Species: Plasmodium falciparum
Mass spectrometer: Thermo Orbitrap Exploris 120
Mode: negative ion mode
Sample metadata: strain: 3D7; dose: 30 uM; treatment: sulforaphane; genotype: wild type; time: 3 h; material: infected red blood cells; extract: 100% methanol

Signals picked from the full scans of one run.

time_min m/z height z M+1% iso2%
12.85 580.312 1.5e5 2 76 -
12.85 295.405 1.4e5 - - -
12.85 826.729 1.3e5 - - -
12.85 400.850 9.9e4 - - -
12.85 473.311 6.3e4 - - -
12.85 1025.663 6.3e4 - - -
12.87 652.789 6.8e5 1 20 79
12.87 204.971 6.4e5 - - -
12.87 399.884 6.1e5 - - -
12.87 270.942 5.5e5 - - -
12.87 227.948 5.0e5 - - -
12.87 950.685 4.5e5 - - -
12.87 310.935 4.4e5 - - -
12.87 758.754 3.8e5 1 29 -
12.87 237.932 3.7e5 - - -
12.87 343.896 3.4e5 - - -
12.87 376.907 3.4e5 - - -
12.87 465.856 3.1e5 - - -
12.87 1003.667 3.0e5 1 47 -
12.87 416.899 2.8e5 - - -
12.87 482.871 2.5e5 - - -
12.87 147.963 2.4e5 - - -
12.87 165.973 2.2e5 - - -
12.87 898.205 1.9e5 - - -
12.87 792.240 1.9e5 - - -
12.87 228.924 1.8e5 - - -
12.87 782.077 1.7e5 - - -
12.87 505.848 1.7e5 - - -
12.87 931.024 1.7e5 - - -
12.87 919.698 1.6e5 - - -
12.87 256.927 1.5e5 - - -
12.87 190.955 1.4e5 - - -
12.87 211.953 1.4e5 - - -
12.87 269.958 1.4e5 - - -
12.87 648.118 1.4e5 - - -
12.87 522.864 1.3e5 - - -
12.87 449.861 1.3e5 - - -
12.87 698.273 1.3e5 - - -
12.87 489.853 1.2e5 - - -
12.87 164.978 1.0e5 - - -
12.87 1036.988 1.0e5 - - -
12.87 932.694 9.9e4 - - -
12.87 571.820 9.5e4 - - -
12.87 771.251 9.4e4 - - -
12.87 970.709 9.1e4 - - -
12.87 588.835 8.9e4 - - -
12.87 203.987 8.7e4 - - -
12.87 468.855 8.3e4 - - -
12.87 673.795 8.3e4 - - -
12.87 408.883 8.1e4 - - -
12.87 168.973 7.6e4 - - -
12.87 383.889 7.3e4 - - -
12.87 726.777 7.3e4 - - -
12.87 142.982 6.9e4 - - -
12.88 908.705 6.5e5 - - -
12.88 526.828 3.4e5 - - -
12.88 972.681 1.8e5 - - -
12.88 966.345 1.7e5 - - -
12.88 296.908 1.6e5 - - -
12.88 91.637 1.5e5 - - -
12.88 711.433 1.1e5 - - -
12.88 822.752 1.0e5 - - -
12.88 918.710 9.7e4 - - -
12.88 992.691 9.5e4 - - -
12.88 916.035 8.7e4 - - -
12.88 914.720 8.6e4 - - -
12.88 335.398 7.6e4 - - -
12.88 967.682 7.5e4 - - -
12.88 315.402 6.6e4 - - -
12.88 71.012 6.4e4 - - -
12.88 811.762 6.2e4 - - -
12.90 732.091 5.8e5 - - -
12.90 314.900 5.4e5 - - -
12.90 707.770 2.9e5 - - -
12.90 984.173 2.3e5 - - -
12.90 749.761 2.3e5 - - -
12.90 560.316 2.0e5 - - -
12.90 833.744 1.5e5 - - -
12.90 590.815 1.4e5 - - -
12.90 929.372 1.2e5 - - -
12.90 296.919 1.1e5 - - -
12.90 864.744 1.0e5 - - -
12.90 732.759 9.7e4 - - -
12.90 190.944 9.6e4 - - -
12.90 93.034 7.6e4 - - -
12.90 303.909 7.6e4 - - -
12.90 102.990 7.3e4 - - -
12.92 368.384 4.0e5 2 64 -
12.92 967.179 1.7e5 - - -
12.92 724.773 1.3e5 - - -
12.92 795.416 1.2e5 - - -
12.92 180.926 6.0e4 - - -
12.93 789.404 6.1e5 - - -
12.93 860.381 2.1e5 - - -
12.93 838.391 2.0e5 - - -
12.93 993.670 1.6e5 - - -
12.93 951.187 1.5e5 - - -
12.93 909.368 1.3e5 - - -
12.93 852.719 1.3e5 - - -
12.93 914.198 1.2e5 - - -
12.93 122.970 9.1e4 - - -
12.95 202.953 5.6e5 - - -
12.95 96.988 5.2e5 - - -
12.95 145.983 3.6e5 - - -
12.95 613.298 2.9e5 - - -
12.95 272.922 2.9e5 - - -
12.95 633.295 2.4e5 - - -
12.95 873.714 1.6e5 - - -
12.95 886.726 1.5e5 - - -
12.95 228.938 1.5e5 - - -
12.95 674.797 1.1e5 - - -
12.95 1004.170 1.0e5 - - -
12.95 402.883 9.7e4 - - -
12.95 154.994 9.5e4 - - -
12.95 676.112 8.9e4 - - -
12.95 648.453 7.5e4 - - -
12.95 950.009 7.5e4 - - -
12.95 208.954 7.5e4 - - -
12.95 169.098 5.7e4 - - -
12.96 484.850 3.6e5 - - -
12.96 336.900 2.7e5 - - -
12.96 683.774 1.8e5 - - -
12.96 704.106 1.6e5 - - -
12.96 923.362 1.6e5 - - -
12.96 844.077 1.4e5 - - -
12.96 838.725 1.4e5 - - -
12.96 896.037 1.3e5 - - -
12.96 1037.656 1.2e5 - - -
12.96 1020.657 9.8e4 - - -
12.96 205.160 8.7e4 - - -
12.96 454.352 7.6e4 - - -
12.96 96.977 7.1e4 - - -
12.96 907.723 6.4e4 - - -
12.98 683.439 5.5e5 - - -
12.98 348.387 4.3e5 - - -
12.98 866.716 2.5e5 - - -
12.98 480.853 2.3e5 - - -
12.98 789.739 2.1e5 3 80 -
12.98 878.209 1.8e5 - - -
12.98 858.731 1.6e5 - - -
12.98 768.082 1.5e5 - - -
12.98 774.749 1.4e5 - - -
12.98 810.071 1.3e5 - - -
12.98 961.690 1.1e5 - - -
12.98 124.972 1.0e5 - - -
12.98 73.976 7.3e4 - - -
12.98 994.172 7.0e4 - - -
12.98 836.749 6.7e4 - - -
12.98 936.701 6.2e4 - - -
12.99 983.672 6.0e5 - - -
12.99 719.263 2.6e5 - - -
12.99 189.943 1.7e5 - - -
12.99 931.191 1.6e5 2 153 -
12.99 124.002 1.4e5 - - -
12.99 866.060 1.1e5 - - -
12.99 1036.989 9.8e4 - - -
13.01 182.989 4.4e5 - - -
13.01 116.929 3.5e5 - - -
13.01 739.428 1.6e5 - - -
13.01 880.714 1.2e5 - - -
13.01 1015.332 8.7e4 - - -
13.01 164.978 8.2e4 - - -
13.01 645.290 7.1e4 - - -
13.02 825.227 2.4e5 - - -
13.02 813.734 2.3e5 - - -
13.02 751.255 8.9e4 - - -
13.02 93.021 8.5e4 - - -
13.02 697.105 7.6e4 - - -
13.02 129.092 6.2e4 - - -
13.02 527.330 5.8e4 - - -
13.04 754.082 6.1e5 - - -
13.04 873.378 4.6e5 - - -
13.04 944.020 4.0e5 - - -
13.04 772.245 2.2e5 - - -
13.04 901.381 9.5e4 - - -
13.04 981.699 9.4e4 - - -
13.04 228.941 8.9e4 - - -
13.04 957.369 8.4e4 - - -
13.04 935.386 7.1e4 - - -
13.04 141.981 6.8e4 - - -
13.04 928.718 6.7e4 - - -
13.04 392.043 5.7e4 - - -
13.05 803.069 1.6e5 - - -
13.05 780.763 1.3e5 - - -
13.05 655.290 1.1e5 2 49 -
13.05 1014.998 1.1e5 - - -
13.07 838.056 5.2e5 - - -
13.07 686.777 1.7e5 - - -
13.07 228.925 1.3e5 - - -
13.07 760.095 1.1e5 - - -
13.07 966.679 1.1e5 - - -
13.07 907.392 1.0e5 - - -
13.07 314.918 9.9e4 - - -
13.07 967.429 8.5e4 - - -
13.07 1015.673 7.5e4 - - -
13.07 280.236 7.1e4 - - -
13.07 1010.414 7.1e4 - - -
13.07 964.696 7.1e4 - - -
13.08 719.095 1.5e5 3 107 -
13.08 684.107 1.3e5 - - -
